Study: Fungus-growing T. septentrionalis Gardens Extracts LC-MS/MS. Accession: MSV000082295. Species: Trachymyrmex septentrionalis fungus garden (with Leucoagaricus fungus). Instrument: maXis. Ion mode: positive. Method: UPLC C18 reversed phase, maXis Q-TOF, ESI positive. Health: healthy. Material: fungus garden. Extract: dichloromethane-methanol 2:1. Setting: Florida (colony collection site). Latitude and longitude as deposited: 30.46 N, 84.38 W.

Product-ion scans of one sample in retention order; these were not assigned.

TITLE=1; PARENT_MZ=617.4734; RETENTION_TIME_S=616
#mass/charge,RelativeIntensity
161.1323,253
203.1079,414
219.1432,365
219.1776,250
243.9377,257
253.1749,261
255.2178,313
281.2946,250
311.2000,298
329.9299,287
357.0668,257
393.9789,283
397.2549,246
461.0392,310
476.0129,294
477.9955,384
497.9135,276
540.0060,593
558.0249,388
615.1525,377
615.5803,377
617.4646,999
$$$$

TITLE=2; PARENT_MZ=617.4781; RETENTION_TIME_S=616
#mass/charge,RelativeIntensity
115.9576,229
145.9964,257
169.9901,246
181.0616,281
246.9229,348
277.2394,317
282.1845,243
285.0289,232
285.9544,320
304.2741,313
374.9442,306
393.9644,373
403.1451,250
404.4620,299
455.9832,390
477.9989,278
505.3599,317
506.3575,274
515.3058,236
540.0121,883
558.0176,528
617.4808,999
$$$$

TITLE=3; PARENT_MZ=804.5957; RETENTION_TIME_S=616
#mass/charge,RelativeIntensity
206.0176,102
319.1273,162
370.1703,164
445.0439,120
448.4506,82
503.7787,89
512.1628,81
575.3262,113
579.3120,91
603.3187,90
604.3143,93
690.7894,81
692.4785,251
741.4674,102
744.5552,106
764.9774,113
773.5545,113
801.5924,82
802.5597,90
802.6568,96
802.8918,173
804.5924,999
$$$$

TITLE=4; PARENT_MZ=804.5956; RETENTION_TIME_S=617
#mass/charge,RelativeIntensity
136.1192,80
251.1507,100
281.0979,70
291.1474,92
327.1766,67
343.2351,101
379.2404,77
425.4153,68
521.2787,71
580.3946,91
604.4547,132
662.3317,64
670.4705,64
692.4799,136
694.5063,71
734.6218,76
739.4224,64
790.5285,76
801.0609,89
801.9146,77
802.5611,74
804.5926,999
$$$$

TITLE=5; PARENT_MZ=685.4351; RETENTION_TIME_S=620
#mass/charge,RelativeIntensity
149.1394,13
172.9659,11
179.0500,15
213.1128,12
256.8930,13
362.1899,10
369.3302,9
440.2366,11
485.3598,17
495.3378,11
533.3892,10
542.9276,10
555.7936,12
615.4946,9
648.0684,12
667.4692,12
668.6599,9
682.2289,12
682.4587,12
682.7313,16
682.8162,10
685.4426,999
$$$$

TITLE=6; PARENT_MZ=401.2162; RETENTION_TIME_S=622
#mass/charge,RelativeIntensity
117.9583,127
191.1382,76
246.0887,260
248.0671,66
248.0952,120
264.0353,80
264.1005,210
278.0791,92
317.9685,92
325.1476,135
325.6530,102
339.9860,72
344.6677,150
345.1670,94
345.6647,111
347.1625,68
352.6782,958
353.1796,999
353.6765,560
354.1746,268
369.9905,101
389.1568,72
$$$$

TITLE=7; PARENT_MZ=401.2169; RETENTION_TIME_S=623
#mass/charge,RelativeIntensity
115.9612,182
118.9773,109
246.0984,183
248.0905,111
264.1034,90
266.0853,132
271.1167,152
274.1078,154
297.1337,95
311.0644,118
317.1016,146
325.1400,104
345.1644,119
345.6548,97
352.6722,999
353.1920,553
353.6694,523
354.1763,189
354.6723,181
355.1266,113
355.1749,90
395.9904,88
$$$$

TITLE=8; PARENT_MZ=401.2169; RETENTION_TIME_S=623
#mass/charge,RelativeIntensity
115.9603,81
147.1189,212
205.0971,71
246.0833,78
250.0727,157
268.0170,78
271.1081,116
288.9683,75
298.0705,65
329.9740,89
338.8638,66
345.6699,75
352.6792,704
353.1787,999
353.6786,112
353.9635,72
354.1771,86
354.6873,112
355.8409,71
381.1909,76
398.1318,68
399.1986,63
$$$$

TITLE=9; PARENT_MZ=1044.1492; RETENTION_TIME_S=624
#mass/charge,RelativeIntensity
311.0123,90
662.4512,128
690.9269,94
691.4111,918
691.9142,648
692.0010,98
692.4148,999
692.8143,105
692.9061,510
693.4128,269
693.9117,319
699.9321,124
700.4220,96
981.7427,96
1021.6480,120
1022.1528,128
1022.6407,439
1023.1394,133
1023.6292,185
1024.1199,172
1024.6465,101
1025.1224,164
$$$$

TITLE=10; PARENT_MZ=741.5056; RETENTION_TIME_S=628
#mass/charge,RelativeIntensity
109.1004,54
195.0070,76
213.0576,80
247.1397,42
248.0556,69
263.2153,44
350.0934,47
383.2698,42
415.2211,40
442.3817,67
465.2682,38
528.4030,45
599.4843,46
615.3754,42
633.4562,40
667.4565,69
682.5472,46
685.4363,39
709.6847,54
737.6077,39
739.4774,62
741.5093,999
$$$$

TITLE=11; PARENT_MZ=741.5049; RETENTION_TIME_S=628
#mass/charge,RelativeIntensity
135.9797,23
137.1289,21
184.9778,20
194.9991,23
242.1275,37
276.2042,31
327.1941,20
335.2058,22
368.9886,25
403.2390,25
439.3686,29
475.3374,28
547.3764,27
599.4991,20
607.3765,29
609.4057,23
673.4091,22
681.2869,26
685.4269,44
731.3597,21
739.6564,21
741.5063,999
$$$$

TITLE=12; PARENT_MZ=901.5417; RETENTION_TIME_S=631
#mass/charge,RelativeIntensity
111.1121,97
215.9737,66
304.9707,90
391.1654,66
459.0941,79
510.9866,99
531.2223,87
547.1956,69
563.2174,817
564.2271,471
575.2792,69
579.2460,92
591.2253,76
593.2791,79
622.2397,250
623.2488,999
624.2521,560
661.3004,64
815.0801,78
818.6426,66
835.6592,79
843.5692,92
$$$$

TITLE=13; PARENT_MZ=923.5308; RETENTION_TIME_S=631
#mass/charge,RelativeIntensity
206.9879,50
350.6598,68
500.2094,65
545.3711,74
568.2051,156
569.2157,999
570.2195,316
570.2827,56
571.2014,130
593.2230,53
613.2081,93
614.1973,63
644.2175,78
645.2361,410
646.2273,160
647.2007,53
647.2435,56
649.1088,55
920.5568,55
920.6478,93
921.6398,110
923.5316,486
$$$$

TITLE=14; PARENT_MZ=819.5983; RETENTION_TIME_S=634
#mass/charge,RelativeIntensity
184.8929,81
221.0890,138
261.1274,100
439.0046,72
477.3185,87
492.3406,71
503.2211,66
507.3381,80
593.7517,68
647.1218,95
685.4218,108
688.5192,112
696.9911,63
705.4327,69
706.4693,98
707.4684,99
707.4940,117
708.4572,205
785.0013,58
817.5610,168
817.6873,99
819.5887,999
$$$$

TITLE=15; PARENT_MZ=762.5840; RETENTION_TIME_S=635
#mass/charge,RelativeIntensity
101.0696,283
117.9638,182
164.0039,164
185.0778,177
336.2126,124
351.2437,117
435.3602,112
494.3548,147
604.4659,149
605.4739,112
606.4692,202
607.4920,203
611.2293,102
618.9219,124
649.4205,130
650.4666,190
719.5638,108
727.4720,111
759.5293,100
759.5946,123
760.6268,109
762.5903,999
$$$$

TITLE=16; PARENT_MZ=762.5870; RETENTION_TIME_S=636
#mass/charge,RelativeIntensity
101.0712,516
184.9592,471
231.1443,516
262.1467,488
311.2253,585
318.1577,500
337.1627,431
359.1525,453
382.2185,465
448.3434,999
494.3524,522
499.3781,516
565.4941,516
604.4496,620
606.4754,694
607.4650,448
608.4677,442
613.1776,419
650.4551,706
673.5648,580
713.9869,476
760.5654,987
$$$$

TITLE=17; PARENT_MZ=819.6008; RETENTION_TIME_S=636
#mass/charge,RelativeIntensity
109.1077,63
117.9692,55
182.9848,56
195.0280,85
204.9859,55
333.1301,90
403.9622,100
538.2552,59
633.3814,77
647.9528,56
660.5498,74
685.4387,82
687.1116,81
704.4882,55
705.1448,95
707.4641,130
753.5504,61
772.5355,54
786.5188,63
792.5034,74
817.5782,279
819.5888,999
$$$$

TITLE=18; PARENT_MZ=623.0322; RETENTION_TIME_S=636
#mass/charge,RelativeIntensity
227.9474,51
288.9288,94
290.9929,63
316.9436,69
331.9588,106
351.9544,47
373.9691,104
393.9829,113
395.9637,47
413.9886,102
414.9750,66
415.9775,132
455.9880,77
457.9852,62
475.9905,284
477.9913,345
478.9867,62
540.0071,999
541.0056,93
558.0201,366
620.3937,75
623.0314,924
$$$$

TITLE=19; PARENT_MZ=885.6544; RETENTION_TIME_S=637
#mass/charge,RelativeIntensity
256.9393,104
309.2010,84
349.2046,97
441.9713,78
499.2820,92
533.2319,177
559.3324,87
593.2726,139
607.2482,85
609.2493,97
610.3193,91
611.2654,140
634.1475,85
678.9377,118
720.6025,84
758.2113,79
773.5264,109
787.7101,97
849.6030,143
867.5006,81
882.2914,94
885.6473,999
$$$$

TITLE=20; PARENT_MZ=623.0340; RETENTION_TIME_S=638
#mass/charge,RelativeIntensity
209.9669,89
245.9387,73
291.9347,75
309.9635,79
331.9568,149
333.9384,85
351.9557,209
352.0170,96
361.1899,71
393.9768,261
415.9659,199
434.9728,92
455.9846,147
457.9968,78
475.9710,75
477.0042,81
477.9909,590
540.0064,999
541.0129,86
558.0216,256
602.0125,67
623.0318,743
$$$$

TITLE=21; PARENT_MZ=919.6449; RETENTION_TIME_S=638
#mass/charge,RelativeIntensity
158.9650,167
285.1249,129
293.1094,234
294.1749,112
311.1148,201
453.2424,107
473.0418,109
537.2278,187
561.1862,156
563.2486,164
575.3694,129
592.2647,160
645.2272,126
667.7811,154
807.5181,175
857.6194,137
879.6377,142
901.5522,263
902.5591,170
915.6578,154
917.6273,308
919.6432,999
$$$$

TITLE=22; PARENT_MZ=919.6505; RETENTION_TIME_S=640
#mass/charge,RelativeIntensity
122.0961,511
293.1677,593
309.1178,548
321.0451,563
327.1169,721
334.1782,601
335.2123,601
477.2629,676
519.2574,556
579.2620,586
580.2644,503
589.3983,511
607.2664,849
623.2296,518
649.2573,563
685.2049,571
795.9364,601
826.6761,526
834.9276,691
857.5875,578
916.6608,518
917.5986,999
$$$$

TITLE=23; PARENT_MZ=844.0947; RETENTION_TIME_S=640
#mass/charge,RelativeIntensity
204.9825,117
219.2097,158
265.1398,158
290.2458,145
343.2344,108
428.3773,90
526.9952,106
576.9948,117
577.4973,116
613.3999,99
624.4551,174
681.5370,218
682.6580,99
707.6550,152
717.6103,141
753.4592,90
770.1332,114
799.0378,88
804.2017,108
841.6426,273
841.7078,150
844.0899,999
$$$$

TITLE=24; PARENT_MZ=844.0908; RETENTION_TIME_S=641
#mass/charge,RelativeIntensity
145.0788,102
158.9702,125
173.1544,113
182.1859,152
189.1232,118
239.0857,109
245.2311,123
305.1391,109
358.9922,102
375.0887,134
520.4080,129
593.0631,156
603.4597,104
617.5021,104
664.6117,156
711.0316,151
762.9940,113
764.5926,129
774.5188,134
840.6591,123
841.2557,142
844.0967,999
$$$$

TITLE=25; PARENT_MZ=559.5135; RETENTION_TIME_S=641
#mass/charge,RelativeIntensity
181.0996,180
188.1920,109
216.9164,147
274.9996,87
276.9365,130
315.0702,85
329.1896,159
333.1321,126
373.1187,121
439.8008,93
556.5737,64
557.6412,78
559.5145,999
$$$$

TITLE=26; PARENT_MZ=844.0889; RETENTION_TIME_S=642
#mass/charge,RelativeIntensity
182.1866,76
243.2094,71
320.9684,82
377.2215,78
404.1674,113
426.4116,49
469.2807,53
494.9525,57
500.0586,55
602.9714,60
607.2666,56
647.6236,59
675.5450,67
679.4534,54
680.0043,64
682.6325,100
707.1711,109
797.4052,51
822.5028,165
823.5980,78
841.5424,97
844.0850,999
$$$$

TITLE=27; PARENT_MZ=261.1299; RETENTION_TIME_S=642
#mass/charge,RelativeIntensity
117.9528,98
133.0763,128
150.0886,94
189.0940,135
194.8646,42
204.1295,87
229.1338,118
230.8601,213
238.8815,62
259.1358,91
261.1309,999
$$$$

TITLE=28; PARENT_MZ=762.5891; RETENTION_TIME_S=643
#mass/charge,RelativeIntensity
185.0806,94
190.0563,57
244.9494,56
260.1233,71
262.1494,63
279.2079,56
306.1372,97
339.1701,78
345.1911,66
392.2789,95
418.2546,89
453.3261,67
474.2166,71
494.3452,87
530.3918,55
538.3328,86
607.4735,73
650.4681,240
651.4792,76
736.0083,62
759.6161,75
762.5806,999
$$$$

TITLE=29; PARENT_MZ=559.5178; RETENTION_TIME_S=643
#mass/charge,RelativeIntensity
193.1181,70
203.0454,105
222.9980,102
268.9948,82
278.0782,51
280.1205,48
292.1362,112
325.0906,64
350.3737,53
424.1233,68
452.3450,60
489.2649,87
517.4371,107
527.2808,62
559.5190,999
$$$$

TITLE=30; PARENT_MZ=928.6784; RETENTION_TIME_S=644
#mass/charge,RelativeIntensity
136.9764,104
262.1140,94
290.1830,71
414.3286,80
527.1561,97
540.2407,84
630.2245,81
645.3641,71
646.2178,71
653.3045,77
757.5758,87
761.6063,72
799.2090,177
802.9547,89
817.5449,88
832.9044,94
869.6720,81
925.5375,76
926.5455,88
926.5870,106
926.6526,92
928.6880,999
$$$$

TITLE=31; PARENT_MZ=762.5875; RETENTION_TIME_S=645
#mass/charge,RelativeIntensity
216.1408,66
218.1409,59
228.0999,63
280.1342,59
306.1296,67
307.1463,60
316.1185,85
324.1530,82
349.2139,53
352.1340,56
362.1995,70
390.2591,54
448.3456,59
492.3459,101
494.3441,112
513.3074,61
538.3282,78
606.4818,139
650.4682,318
651.4616,180
652.4682,63
762.5922,999
$$$$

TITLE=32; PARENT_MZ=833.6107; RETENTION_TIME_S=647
#mass/charge,RelativeIntensity
139.0777,95
148.0643,101
165.1457,89
221.0837,263
225.0502,97
239.0874,247
271.1573,129
281.0546,91
283.0867,146
296.0811,98
351.2669,82
355.0991,85
359.0419,89
415.0411,87
534.3085,84
578.1384,82
719.4979,96
771.5739,92
773.5933,131
775.6139,95
831.5888,527
833.6151,999
$$$$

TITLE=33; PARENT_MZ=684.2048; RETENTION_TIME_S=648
#mass/charge,RelativeIntensity
149.0448,215
167.0633,160
221.0854,289
225.0473,302
227.0319,152
239.0972,454
241.0909,158
266.9975,138
281.0479,192
285.0130,265
299.0619,152
341.0217,519
343.0177,161
355.0698,568
356.0708,249
359.0298,999
360.0327,157
361.0269,180
400.9880,166
429.0862,386
430.0900,229
547.0038,122
$$$$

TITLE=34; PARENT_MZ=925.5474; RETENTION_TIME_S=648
#mass/charge,RelativeIntensity
362.2088,119
380.1630,173
496.2309,134
539.2385,177
542.2256,324
542.2966,128
543.2271,219
555.2360,132
567.2253,122
583.2607,148
597.2407,639
615.2447,150
627.2568,272
628.2662,837
629.2728,183
645.2299,298
657.2389,122
907.4594,131
907.5300,320
908.5500,429
909.5605,207
925.5502,999
$$$$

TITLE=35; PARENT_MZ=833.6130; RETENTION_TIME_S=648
#mass/charge,RelativeIntensity
135.0251,64
149.0396,55
166.1068,59
193.0817,79
207.0898,87
221.0762,58
226.0335,55
267.0817,369
268.0878,60
285.0947,126
331.1930,61
355.0591,57
356.0603,104
391.2860,60
450.2436,53
479.2269,60
519.3369,69
719.4565,65
721.4802,108
773.5771,65
831.5779,189
833.6136,999
$$$$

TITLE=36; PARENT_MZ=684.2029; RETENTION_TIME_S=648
#mass/charge,RelativeIntensity
147.0633,153
149.0432,506
221.0827,308
223.0680,187
225.0415,633
227.0427,148
239.0970,574
240.0946,194
266.9973,173
281.0551,245
299.0625,181
341.0167,692
342.0175,408
343.0206,198
355.0700,735
356.0724,395
359.0245,999
360.0259,375
361.0148,166
400.9901,148
429.0903,357
431.0898,197
$$$$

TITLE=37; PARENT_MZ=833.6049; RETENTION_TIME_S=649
#mass/charge,RelativeIntensity
221.0404,282
221.0695,465
221.0885,289
239.0901,575
267.0750,809
267.0980,999
268.0801,264
283.1032,307
285.0952,864
302.1057,264
341.0349,267
356.0568,282
426.0013,337
593.0081,296
661.4521,483
722.4442,384
771.5797,285
773.6062,366
802.8522,271
831.6036,377
831.6569,293
831.6771,351
$$$$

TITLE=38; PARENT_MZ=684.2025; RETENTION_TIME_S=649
#mass/charge,RelativeIntensity
150.0438,272
167.0548,338
207.0285,421
221.0910,336
225.0420,812
239.0918,679
266.9944,327
281.0528,579
282.0440,293
285.0141,551
299.0634,306
339.0404,247
341.0143,999
355.0724,770
355.1504,274
357.0623,281
359.0274,734
360.0360,396
361.0247,405
429.1024,734
430.0969,480
431.0921,302
$$$$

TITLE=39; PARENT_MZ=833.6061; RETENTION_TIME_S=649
#mass/charge,RelativeIntensity
189.1677,62
221.0581,62
221.0780,78
243.1386,87
255.1780,74
267.0854,506
268.0890,134
273.1391,78
285.1032,380
334.1466,84
357.0556,78
379.2065,66
387.2419,64
550.3384,78
553.3630,98
661.4555,106
773.5781,150
774.5889,137
831.5914,238
831.6202,235
831.6888,90
833.6083,999
$$$$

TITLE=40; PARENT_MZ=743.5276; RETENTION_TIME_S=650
#mass/charge,RelativeIntensity
226.9552,103
259.2024,159
308.1984,90
312.2167,162
317.2073,136
319.2188,80
394.3162,103
484.9867,82
523.3689,106
601.4207,80
676.5898,409
677.5966,226
699.4811,83
722.6083,101
726.5135,98
739.6763,103
740.1199,117
740.4733,106
741.5146,83
741.5757,83
742.0034,149
743.5286,999
$$$$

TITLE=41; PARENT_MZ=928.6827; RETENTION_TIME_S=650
#mass/charge,RelativeIntensity
303.1068,101
360.1478,94
362.1555,267
378.1711,126
488.3329,136
527.2012,292
542.2280,123
552.2435,123
583.2593,184
590.1545,99
597.2557,104
625.0059,159
628.2527,247
720.5186,116
868.6577,137
908.5505,172
925.5352,328
926.3646,116
926.5287,164
926.5801,140
926.6769,96
928.6916,999
$$$$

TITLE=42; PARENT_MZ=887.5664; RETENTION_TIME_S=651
#mass/charge,RelativeIntensity
161.1288,133
378.9129,118
396.3049,146
432.2333,138
441.2968,104
522.4165,178
532.2513,129
547.2405,133
549.2034,125
575.3016,161
578.5636,110
592.2612,148
593.3350,165
673.4362,133
843.5353,163
869.4299,119
883.7861,121
885.1008,116
885.4523,133
885.5369,320
885.6011,138
887.5747,999
$$$$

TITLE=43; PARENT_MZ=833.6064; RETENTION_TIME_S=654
#mass/charge,RelativeIntensity
221.0815,113
222.0944,65
222.1596,70
239.0896,78
262.9995,90
265.0645,64
265.0863,111
266.0735,60
267.0876,126
268.0872,71
283.0758,80
285.0532,65
285.0983,80
341.0191,66
550.3544,97
591.3186,73
684.0936,69
721.4929,65
722.4916,83
791.0385,65
831.5983,298
833.6096,999
$$$$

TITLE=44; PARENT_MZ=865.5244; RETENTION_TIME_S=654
#mass/charge,RelativeIntensity
163.1545,117
177.0473,151
280.9650,103
299.1367,167
303.0955,107
347.1700,163
355.1560,109
471.1533,113
499.2454,201
516.2388,147
545.3115,195
563.3544,167
587.2354,999
587.3008,123
588.1620,276
588.2274,224
605.2135,159
797.3336,123
827.0432,103
861.5889,165
863.6955,115
863.7545,141
$$$$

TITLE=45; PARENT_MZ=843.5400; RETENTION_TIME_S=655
#mass/charge,RelativeIntensity
133.0957,129
176.1215,165
263.1261,113
408.1844,86
450.2058,105
503.2415,428
504.2489,136
521.2539,254
522.2407,91
565.1191,91
565.1641,100
565.2431,999
566.2397,340
567.2695,104
568.9644,104
641.5681,88
730.4935,133
840.5579,119
840.6084,89
840.6545,202
841.5839,122
841.6412,431
$$$$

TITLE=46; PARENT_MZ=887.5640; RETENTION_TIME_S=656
#mass/charge,RelativeIntensity
140.9724,95
171.1935,64
204.9921,63
344.9482,62
362.3081,72
545.2576,59
547.2697,60
555.3235,59
575.2984,75
592.2733,117
593.2269,65
607.2502,116
610.2590,68
721.9935,63
737.3670,62
763.5208,64
799.5455,62
823.2195,73
839.3813,60
883.3493,65
885.5459,157
887.5698,999
$$$$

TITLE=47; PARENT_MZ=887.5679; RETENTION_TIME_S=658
#mass/charge,RelativeIntensity
133.1008,27
136.0366,36
176.9967,27
226.9618,47
313.2712,36
477.2019,29
515.2390,36
533.2641,31
549.2737,46
575.2738,35
594.2702,42
616.4196,28
656.2308,30
702.5300,27
819.4053,27
827.5450,60
828.5867,30
855.5417,29
864.6094,44
884.6085,32
885.5407,48
887.5702,999
$$$$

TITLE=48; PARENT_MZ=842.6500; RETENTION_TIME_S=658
#mass/charge,RelativeIntensity
203.1822,93
241.1028,71
279.0940,77
281.0536,126
310.8750,76
395.3748,67
478.3107,91
503.2519,147
565.2443,279
566.2560,64
602.4424,69
675.0624,66
730.5225,89
731.5910,66
775.0571,92
794.6757,65
838.6583,68
839.6666,65
839.7891,63
840.6307,366
840.9424,141
842.6494,999
$$$$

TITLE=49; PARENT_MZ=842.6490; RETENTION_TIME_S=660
#mass/charge,RelativeIntensity
165.0836,34
174.9462,39
289.2159,57
301.7173,37
477.2680,40
565.2402,104
589.0647,40
619.3940,34
634.4853,34
639.3884,35
673.4427,40
700.9899,58
707.0472,46
719.0353,39
729.5157,59
730.5098,73
731.5256,47
782.6124,35
839.6431,41
840.2380,35
840.6388,131
842.6464,999
$$$$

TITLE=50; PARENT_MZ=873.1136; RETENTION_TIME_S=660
#mass/charge,RelativeIntensity
105.0656,115
173.1456,222
257.1324,123
423.3688,114
484.3160,137
492.3931,187
543.3923,108
593.2391,123
593.2801,236
595.2144,112
595.2922,108
618.8075,121
634.9946,139
666.5375,95
718.3113,126
733.2693,176
765.9594,152
805.5889,114
835.1513,117
871.1450,123
871.5778,498
873.1108,999
$$$$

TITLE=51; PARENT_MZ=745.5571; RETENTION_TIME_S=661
#mass/charge,RelativeIntensity
117.0190,29
158.9646,30
161.1404,27
185.0843,29
213.0688,29
268.9334,29
321.2521,47
379.0368,28
409.1806,36
491.3105,42
498.2401,29
503.2896,27
521.3104,108
522.3129,47
544.9875,29
633.3812,51
633.4332,300
634.4343,133
635.4367,78
742.5029,27
743.6216,40
745.5608,999
$$$$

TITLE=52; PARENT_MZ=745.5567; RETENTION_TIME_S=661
#mass/charge,RelativeIntensity
150.0644,16
222.1546,14
265.2414,16
319.0122,16
391.2404,16
409.1616,17
409.1801,18
410.1765,27
415.2948,20
475.2662,18
521.2227,23
521.3026,97
521.3476,32
633.2421,18
633.4361,329
634.3624,19
634.4349,143
635.4399,34
663.9780,16
703.2326,23
743.5200,24
745.5549,999
$$$$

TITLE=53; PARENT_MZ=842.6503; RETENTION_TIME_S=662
#mass/charge,RelativeIntensity
165.0891,33
233.2240,18
273.0575,29
303.2058,20
315.2257,19
405.3602,20
410.2540,23
412.9930,23
504.4092,22
566.2332,20
604.4832,18
616.3894,20
618.3940,18
707.1249,43
728.4912,25
729.5231,22
730.5159,123
731.5205,92
734.3427,21
840.5357,48
840.6393,166
842.6451,999
$$$$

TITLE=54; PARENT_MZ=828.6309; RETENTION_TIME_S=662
#mass/charge,RelativeIntensity
134.0666,92
173.1335,113
194.1227,222
207.1341,160
208.1352,78
217.1045,78
221.1297,75
222.1575,70
264.2630,81
335.2148,103
349.2364,69
355.1448,76
366.3716,71
391.2801,909
392.2918,165
393.2956,71
461.3195,72
467.0880,66
575.4391,62
695.4778,64
826.6635,80
828.6301,999
$$$$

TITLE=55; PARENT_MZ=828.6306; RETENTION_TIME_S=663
#mass/charge,RelativeIntensity
133.0590,76
162.0970,65
194.1279,304
207.1317,122
208.1374,65
222.1562,189
234.1551,67
243.9430,65
267.1526,66
279.1508,92
285.0193,84
337.1729,64
391.2810,932
392.2869,244
480.3229,112
575.4291,245
576.4122,75
576.4522,105
717.5171,139
720.5064,67
761.5703,65
828.6238,999
$$$$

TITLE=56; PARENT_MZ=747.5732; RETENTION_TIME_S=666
#mass/charge,RelativeIntensity
117.9572,25
195.0240,22
247.0232,28
329.0279,24
347.1759,32
351.0044,26
369.1155,34
409.2041,31
421.1866,24
521.3091,39
523.3251,26
633.4239,157
634.4432,79
635.4263,90
635.4572,70
636.4449,60
681.9634,29
706.8086,28
744.5816,22
745.5532,656
746.0466,28
747.5735,999
$$$$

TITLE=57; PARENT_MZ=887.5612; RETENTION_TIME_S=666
#mass/charge,RelativeIntensity
115.9619,68
259.8534,52
516.2422,52
520.2408,60
568.0531,59
575.2648,61
576.2644,46
578.2926,50
607.2568,82
630.0272,49
706.0377,46
748.5658,71
749.2429,46
750.6094,63
760.9559,67
792.9085,70
827.5601,52
829.6463,57
849.0499,56
869.5570,63
885.5540,82
887.5698,999
$$$$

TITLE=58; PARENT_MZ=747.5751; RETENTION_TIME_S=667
#mass/charge,RelativeIntensity
121.9534,18
195.0060,23
196.9928,14
224.0346,14
233.0711,16
337.2360,14
347.1924,18
365.1830,13
427.6805,14
435.2534,17
466.2484,23
521.3096,52
522.3153,23
523.3177,17
631.2742,14
633.4348,53
634.4255,32
635.4503,250
636.4490,59
637.4545,16
745.5598,261
747.5731,999
$$$$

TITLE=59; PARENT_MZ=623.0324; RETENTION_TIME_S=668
#mass/charge,RelativeIntensity
103.9956,101
106.9734,118
125.9914,128
269.0190,75
287.9496,86
289.9441,115
290.9224,162
326.1493,80
329.9560,74
331.9631,181
356.9541,72
373.9633,85
393.9640,153
415.9611,141
455.9838,235
456.9967,85
475.9868,153
477.9879,219
539.9465,121
540.0034,692
558.0258,207
623.0284,999
$$$$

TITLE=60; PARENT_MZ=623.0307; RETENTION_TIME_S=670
#mass/charge,RelativeIntensity
208.9677,104
226.9588,97
248.9187,99
287.1439,114
290.9264,158
311.9525,165
329.9697,107
331.9647,112
393.9706,306
398.9701,95
413.9753,114
415.9637,97
455.9892,302
457.9761,113
475.9913,358
477.9906,341
540.0089,916
541.0170,120
558.0185,534
620.3786,104
621.4224,108
623.0286,999
$$$$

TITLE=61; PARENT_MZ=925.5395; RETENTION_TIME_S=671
#mass/charge,RelativeIntensity
377.2504,130
473.3409,130
527.1857,137
551.2033,427
552.1993,192
552.2427,123
572.2155,209
576.4361,171
595.2067,131
617.2374,178
627.2265,220
644.2418,149
645.2363,999
646.2317,614
647.2272,379
682.2754,140
683.2624,152
890.5900,123
907.5153,156
923.4461,121
923.5312,596
923.7190,137
$$$$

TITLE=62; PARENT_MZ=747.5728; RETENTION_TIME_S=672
#mass/charge,RelativeIntensity
95.0874,19
188.1532,17
194.9984,20
315.1690,23
369.1988,20
373.1642,22
409.1759,23
425.1823,19
459.3214,22
503.2741,20
521.2976,27
522.3004,40
523.3101,36
633.4188,87
634.4301,50
635.4456,140
636.4656,27
691.4186,20
705.2835,24
744.5019,21
745.5485,328
747.5664,999
$$$$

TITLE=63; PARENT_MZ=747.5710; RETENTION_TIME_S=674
#mass/charge,RelativeIntensity
171.0058,17
243.0830,18
318.2191,21
343.2404,21
391.1742,17
403.2354,16
429.1638,23
463.1952,20
521.3088,91
523.3238,52
633.4346,169
634.4246,77
635.4442,196
636.4608,81
637.4514,19
680.4160,21
688.0952,17
745.1611,24
745.4374,25
745.4739,34
745.5573,486
747.5704,999
$$$$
